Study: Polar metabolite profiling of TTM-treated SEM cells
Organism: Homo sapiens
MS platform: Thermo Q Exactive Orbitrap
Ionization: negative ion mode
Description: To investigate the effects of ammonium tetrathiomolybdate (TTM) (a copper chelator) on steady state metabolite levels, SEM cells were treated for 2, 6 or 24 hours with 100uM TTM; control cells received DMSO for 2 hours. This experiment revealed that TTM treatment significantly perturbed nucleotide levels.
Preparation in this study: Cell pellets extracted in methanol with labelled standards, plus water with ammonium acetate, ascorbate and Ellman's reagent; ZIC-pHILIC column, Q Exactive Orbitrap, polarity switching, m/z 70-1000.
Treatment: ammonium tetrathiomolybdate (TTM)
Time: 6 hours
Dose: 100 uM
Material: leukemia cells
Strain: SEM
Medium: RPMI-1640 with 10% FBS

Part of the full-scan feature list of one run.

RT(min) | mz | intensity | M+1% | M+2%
9.21 | 478.068 | 2.9e5 | - | -
9.21 | 493.099 | 2.7e5 | - | -
9.21 | 314.088 | 2.5e5 | - | -
9.21 | 319.030 | 2.1e5 | - | -
9.23 | 295.047 | 8.2e5 | - | -
9.23 | 190.072 | 6.1e5 | - | -
9.23 | 223.024 | 3.7e5 | - | -
9.23 | 252.014 | 3.6e5 | - | -
9.23 | 193.007 | 2.1e5 | - | -
9.24 | 255.050 | 8.2e5 | - | -
9.24 | 439.089 | 7.1e5 | - | -
9.24 | 379.113 | 5.3e5 | - | -
9.24 | 293.032 | 4.5e5 | - | -
9.24 | 304.060 | 3.0e5 | - | -
9.24 | 389.052 | 2.9e5 | - | -
9.24 | 394.070 | 2.5e5 | - | -
9.24 | 183.049 | 2.3e5 | - | -
9.26 | 151.024 | 4.1e5 | - | -
9.26 | 275.021 | 4.0e5 | - | -
9.28 | 169.014 | 2.7e6 | - | -
9.28 | 99.045 | 2.5e5 | - | -
9.28 | 164.035 | 2.5e5 | - | -
9.28 | 463.109 | 2.4e5 | - | -
9.30 | 231.062 | 8.4e5 | - | -
9.30 | 353.053 | 6.0e5 | - | -
9.30 | 209.009 | 2.9e5 | - | -
9.32 | 242.066 | 2.2e5 | - | -
9.36 | 257.981 | 3.6e6 | - | -
9.36 | 295.884 | 1.8e6 | - | -
9.36 | 166.054 | 1.3e6 | - | -
9.36 | 396.970 | 1.0e6 | - | -
9.36 | 154.999 | 8.1e5 | - | -
9.36 | 172.957 | 7.0e5 | - | -
9.36 | 180.030 | 6.2e5 | - | -
9.36 | 138.986 | 6.2e5 | - | -
9.36 | 151.040 | 3.0e5 | - | -
9.38 | 96.977 | 6.0e5 | - | -
9.38 | 185.968 | 3.3e5 | - | -
9.40 | 381.093 | 2.2e6 | - | -
9.40 | 288.083 | 1.4e6 | - | -
9.40 | 168.030 | 1.2e6 | - | -
9.40 | 393.103 | 1.0e6 | - | -
9.40 | 210.040 | 6.8e5 | - | -
9.40 | 237.124 | 5.4e5 | - | -
9.40 | 245.049 | 5.4e5 | - | -
9.40 | 458.901 | 2.5e5 | - | -
9.42 | 535.025 | 5.8e5 | - | -
9.42 | 420.095 | 5.1e5 | - | -
9.42 | 408.114 | 3.2e5 | - | -
9.44 | 229.976 | 3.0e6 | - | -
9.44 | 222.004 | 5.2e5 | - | -
9.44 | 465.088 | 4.1e5 | - | -
9.44 | 200.028 | 3.9e5 | - | -
9.44 | 325.020 | 3.2e5 | - | -
9.46 | 337.077 | 1.7e6 | - | -
9.46 | 299.040 | 1.4e6 | - | -
9.46 | 249.061 | 1.1e6 | - | -
9.46 | 448.077 | 6.8e5 | - | -
9.46 | 387.057 | 6.4e5 | - | -
9.46 | 185.986 | 5.8e5 | - | -
9.46 | 348.056 | 5.2e5 | - | -
9.46 | 260.077 | 4.0e5 | - | -
9.46 | 336.093 | 3.9e5 | - | -
9.46 | 404.083 | 2.9e5 | - | -
9.48 | 449.074 | 2.6e6 | 20 | -
9.48 | 309.046 | 1.9e6 | - | -
9.48 | 363.056 | 1.9e6 | - | -
9.48 | 205.035 | 1.8e6 | - | -
9.48 | 273.061 | 1.7e6 | - | -
9.48 | 291.071 | 1.3e6 | - | -
9.48 | 232.046 | 1.2e6 | - | -
9.48 | 419.083 | 7.1e5 | - | -
9.48 | 343.067 | 6.3e5 | - | -
9.48 | 444.078 | 6.3e5 | - | -
9.48 | 296.098 | 6.1e5 | - | -
9.48 | 341.051 | 6.0e5 | - | -
9.48 | 344.062 | 5.6e5 | - | -
9.48 | 234.025 | 5.3e5 | - | -
9.48 | 167.993 | 4.5e5 | - | -
9.48 | 178.014 | 4.5e5 | - | -
9.48 | 297.025 | 4.3e5 | - | -
9.48 | 242.030 | 4.2e5 | - | -
9.48 | 124.040 | 3.8e5 | - | -
9.48 | 243.062 | 3.5e5 | - | -
9.48 | 307.056 | 3.0e5 | - | -
9.48 | 249.024 | 2.8e5 | - | -
9.48 | 163.113 | 2.7e5 | - | -
9.49 | 315.080 | 3.1e6 | - | -
9.49 | 356.062 | 1.7e6 | - | -
9.49 | 271.045 | 1.6e6 | - | -
9.49 | 257.030 | 1.2e6 | - | -
9.49 | 359.062 | 9.9e5 | - | -
9.49 | 276.072 | 9.9e5 | - | -
9.49 | 322.077 | 9.6e5 | - | -
9.49 | 246.061 | 9.2e5 | - | -
9.49 | 405.067 | 9.0e5 | - | -
9.49 | 254.066 | 8.2e5 | - | -
9.49 | 389.072 | 8.0e5 | - | -
9.49 | 306.082 | 7.8e5 | - | -
9.49 | 124.004 | 7.7e5 | - | -
